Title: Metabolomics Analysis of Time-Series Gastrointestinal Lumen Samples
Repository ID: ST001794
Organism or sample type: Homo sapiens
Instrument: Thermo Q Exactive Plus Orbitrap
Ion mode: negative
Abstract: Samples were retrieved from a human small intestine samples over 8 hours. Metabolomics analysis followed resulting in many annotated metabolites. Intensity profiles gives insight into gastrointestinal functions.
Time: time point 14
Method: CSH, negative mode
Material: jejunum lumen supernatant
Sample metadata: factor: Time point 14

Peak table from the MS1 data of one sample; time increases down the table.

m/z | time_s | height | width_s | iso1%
238.8689 | 42 | 1.2e5 | 5 | -
368.2451 | 42 | 1.1e5 | 5 | -
339.2160 | 42 | 1.1e5 | 2 | -
309.1726 | 42 | 8.0e5 | 2 | -
137.0257 | 42 | 2.3e5 | 7 | -
135.0341 | 42 | 1.9e5 | 13 | -
419.2188 | 42 | 1.2e5 | 2 | -
194.9044 | 42 | 1.0e5 | 6 | -
329.2104 | 43 | 4.5e5 | 2 | -
443.2628 | 43 | 1.2e5 | 3 | -
485.1315 | 43 | 8.2e5 | 3 | 31
393.1699 | 43 | 4.9e5 | 3 | -
439.3161 | 43 | 1.0e5 | 2 | -
415.2710 | 44 | 3.4e5 | 3 | -
237.8699 | 44 | 1.1e5 | 10 | -
529.2993 | 44 | 1.1e6 | 2 | 31
299.0046 | 44 | 1.2e5 | 10 | -
212.0195 | 45 | 1.0e6 | 2 | -
535.3074 | 45 | 3.9e5 | 1 | -
212.0546 | 45 | 3.2e5 | 20 | -
211.2260 | 45 | 1.6e5 | 7 | -
185.1531 | 45 | 8.9e5 | 2 | -
229.1795 | 45 | 8.6e5 | 2 | -
197.1532 | 45 | 7.9e5 | 2 | -
311.2214 | 45 | 2.8e5 | 1 | -
279.2315 | 45 | 1.1e5 | 5 | -
675.3570 | 46 | 1.1e6 | 2 | -
499.1473 | 46 | 6.4e5 | 1 | -
571.2865 | 46 | 5.1e5 | 1 | -
171.1373 | 46 | 3.3e5 | 2 | -
407.1850 | 46 | 2.8e5 | 1 | -
313.2369 | 46 | 2.7e5 | 3 | -
199.1688 | 46 | 2.0e5 | 2 | -
212.1268 | 46 | 8.1e5 | 2 | -
314.9263 | 46 | 3.1e5 | 18 | -
139.0383 | 46 | 2.6e5 | 3 | -
377.2708 | 46 | 1.8e5 | 5 | -
368.2453 | 46 | 1.8e5 | 2 | -
194.9044 | 46 | 1.2e5 | 2 | -
370.2427 | 46 | 1.0e5 | 3 | -
137.0257 | 47 | 2.2e5 | 5 | -
116.0236 | 47 | 1.1e5 | 9 | -
201.0239 | 47 | 1.1e5 | 7 | -
116.9707 | 47 | 2.0e5 | 7 | -
240.8692 | 47 | 1.4e5 | 10 | -
413.2560 | 47 | 9.8e4 | 2 | -
212.0443 | 48 | 1.5e5 | 4 | -
211.2237 | 48 | 1.4e5 | 5 | -
212.0139 | 49 | 8.2e5 | 5 | -
135.0340 | 49 | 1.8e5 | 3 | -
414.8858 | 49 | 1.3e5 | 4 | -
336.9082 | 50 | 1.1e5 | 8 | -
254.9596 | 51 | 2.9e5 | 29 | -
137.0256 | 51 | 2.2e5 | 3 | -
292.8901 | 51 | 3.2e5 | 39 | -
711.3337 | 51 | 1.5e5 | 5 | 34
246.9798 | 51 | 1.2e5 | 9 | -
260.9155 | 51 | 1.1e5 | 2 | -
735.3788 | 52 | 4.0e5 | 6 | -
292.9445 | 52 | 2.0e5 | 17 | -
675.3570 | 52 | 1.7e5 | 2 | -
271.2267 | 52 | 1.1e5 | 2 | -
213.0209 | 53 | 1.2e5 | 4 | -
137.0257 | 53 | 2.6e5 | 5 | -
429.2837 | 53 | 1.2e5 | 2 | -
434.8596 | 53 | 1.1e5 | 2 | -
209.9330 | 54 | 1.6e5 | 16 | -
405.2395 | 54 | 1.2e5 | 4 | -
139.0053 | 54 | 2.8e5 | 4 | -
736.3814 | 54 | 1.3e5 | 5 | -
571.2868 | 54 | 1.1e5 | 2 | -
478.2917 | 55 | 2.9e5 | 4 | 36
211.2237 | 55 | 1.5e5 | 3 | -
213.0189 | 55 | 1.3e5 | 8 | -
576.3284 | 55 | 1.0e5 | 2 | -
526.3127 | 56 | 1.4e5 | 4 | -
769.3090 | 56 | 1.2e5 | 3 | -
114.9345 | 57 | 2.5e5 | 8 | -
212.1021 | 57 | 1.1e5 | 3 | -
377.2292 | 57 | 1.1e5 | 4 | -
211.2263 | 57 | 1.9e5 | 3 | -
414.8856 | 58 | 1.6e5 | 9 | -
396.9289 | 58 | 1.4e5 | 15 | -
313.2371 | 58 | 1.4e5 | 5 | -
297.9962 | 58 | 1.1e5 | 3 | -
199.1689 | 58 | 1.0e6 | 6 | 15
427.2682 | 58 | 1.1e5 | 3 | -
403.2239 | 59 | 1.2e5 | 4 | -
204.9399 | 59 | 1.3e5 | 5 | -
148.1114 | 60 | 1.3e5 | 13 | -
211.2236 | 60 | 1.1e5 | 1 | -
135.0341 | 60 | 2.1e5 | 16 | -
271.1692 | 60 | 1.5e5 | 3 | -
213.1322 | 60 | 1.3e5 | 8 | -
202.9441 | 60 | 5.1e5 | 45 | -
141.9808 | 60 | 1.4e5 | 9 | -
483.2705 | 61 | 1.1e6 | 3 | 23
137.0257 | 61 | 3.6e5 | 5 | -
456.3340 | 61 | 2.8e5 | 5 | -
626.3460 | 61 | 2.4e5 | 2 | 17
212.0992 | 61 | 1.5e5 | 5 | -
638.3282 | 61 | 1.3e5 | 2 | -
268.9001 | 61 | 1.1e5 | 5 | -
552.3285 | 61 | 6.0e5 | 4 | 20
307.1934 | 61 | 3.4e5 | 3 | -
114.9345 | 62 | 2.4e5 | 19 | -
218.0050 | 62 | 1.6e5 | 8 | -
233.1533 | 63 | 4.1e5 | 4 | -
337.2038 | 63 | 2.5e5 | 4 | -
480.3788 | 63 | 1.8e5 | 5 | -
212.0472 | 63 | 1.5e5 | 7 | -
332.2692 | 63 | 1.1e5 | 19 | -
174.9604 | 63 | 9.8e4 | 5 | -
212.0581 | 64 | 6.9e5 | 58 | -
156.9417 | 64 | 3.4e5 | 84 | -
339.1982 | 64 | 1.1e6 | 8 | 22
740.3689 | 64 | 9.2e5 | 3 | 25
819.3970 | 64 | 7.4e5 | 5 | 45
176.9476 | 64 | 6.9e5 | 15 | -
602.3442 | 64 | 4.7e5 | 4 | 47
626.3255 | 64 | 3.1e5 | 2 | -
573.3256 | 64 | 2.7e5 | 4 | -
751.3719 | 64 | 2.2e5 | 2 | -
443.2993 | 64 | 2.2e5 | 2 | -
184.3484 | 64 | 1.8e5 | 3 | -
901.4004 | 64 | 1.5e5 | 6 | -
238.9104 | 64 | 1.4e5 | 6 | -
175.9515 | 64 | 1.2e5 | 6 | -
720.3795 | 64 | 1.0e5 | 2 | -
483.3530 | 64 | 9.9e4 | 3 | -
578.3436 | 64 | 7.8e5 | 4 | -
549.2814 | 64 | 6.0e5 | 3 | 22
431.2994 | 64 | 5.1e5 | 4 | -
142.9771 | 64 | 5.0e5 | 53 | -
407.2550 | 64 | 4.8e5 | 4 | 30
139.0052 | 64 | 4.1e5 | 8 | -
299.2577 | 64 | 3.5e5 | 7 | 13
236.9149 | 64 | 3.4e5 | 8 | -
759.3758 | 64 | 3.2e5 | 5 | 40
377.2710 | 64 | 2.8e5 | 7 | -
805.3812 | 64 | 2.3e5 | 3 | -
178.9435 | 64 | 1.8e5 | 8 | -
423.2501 | 64 | 1.5e5 | 2 | -
841.3773 | 64 | 1.2e5 | 6 | -
795.3529 | 64 | 1.2e5 | 3 | -
132.8660 | 64 | 1.1e5 | 3 | -
297.1516 | 64 | 1.0e5 | 6 | -
333.2271 | 65 | 3.7e5 | 8 | 17
213.1348 | 65 | 1.3e5 | 12 | -
118.0281 | 65 | 1.1e5 | 2 | -
214.0645 | 65 | 1.5e5 | 5 | -
324.2165 | 65 | 1.2e5 | 4 | -
210.9302 | 66 | 6.8e5 | 52 | -
137.0257 | 66 | 3.1e5 | 8 | -
432.3031 | 66 | 1.2e5 | 4 | -
409.2528 | 66 | 1.1e5 | 4 | -
140.9815 | 66 | 1.1e5 | 3 | -
234.9194 | 66 | 3.7e5 | 54 | -
220.9549 | 66 | 1.2e5 | 3 | -
290.9025 | 66 | 1.1e5 | 11 | -
287.9101 | 66 | 1.0e5 | 3 | -
212.0957 | 67 | 2.5e5 | 21 | -
279.2317 | 67 | 1.6e5 | 7 | -
155.9452 | 67 | 3.2e5 | 44 | -
213.1845 | 67 | 2.1e5 | 8 | -
509.2864 | 67 | 1.6e5 | 7 | -
282.2506 | 67 | 1.3e5 | 11 | -
225.1844 | 68 | 8.7e5 | 5 | 15
221.1532 | 68 | 1.2e5 | 3 | -
540.3280 | 68 | 1.7e5 | 3 | -
482.2869 | 69 | 4.6e5 | 3 | 23
212.0513 | 69 | 1.9e5 | 5 | -
356.2791 | 69 | 1.7e5 | 3 | -
212.0991 | 69 | 1.5e5 | 4 | -
446.3104 | 69 | 1.4e5 | 2 | -
464.2758 | 69 | 5.7e5 | 4 | -
405.2396 | 69 | 5.7e5 | 5 | 24
250.1436 | 69 | 3.9e5 | 3 | -
124.9666 | 69 | 2.7e5 | 49 | -
262.0197 | 69 | 1.7e5 | 19 | -
429.2836 | 70 | 3.7e5 | 6 | -
740.3684 | 70 | 3.1e5 | 3 | -
144.9728 | 70 | 2.5e5 | 16 | -
210.0582 | 70 | 2.0e5 | 21 | -
135.0342 | 70 | 1.9e5 | 6 | -
573.3256 | 70 | 1.6e5 | 3 | -
564.3283 | 70 | 2.8e5 | 4 | 23
381.2299 | 70 | 1.8e5 | 5 | -
369.2624 | 70 | 1.8e5 | 4 | -
214.0647 | 70 | 1.7e5 | 3 | -
469.2638 | 70 | 1.5e5 | 12 | -
220.0187 | 70 | 1.3e5 | 3 | -
513.3043 | 70 | 1.2e5 | 2 | -
297.1846 | 70 | 1.1e5 | 2 | -
476.2760 | 70 | 8.4e5 | 4 | 26
173.9558 | 70 | 4.7e5 | 53 | -
232.9780 | 70 | 4.4e5 | 52 | -
211.1324 | 70 | 1.6e5 | 4 | -
324.2167 | 70 | 1.5e5 | 4 | -
234.8705 | 70 | 1.0e5 | 5 | -
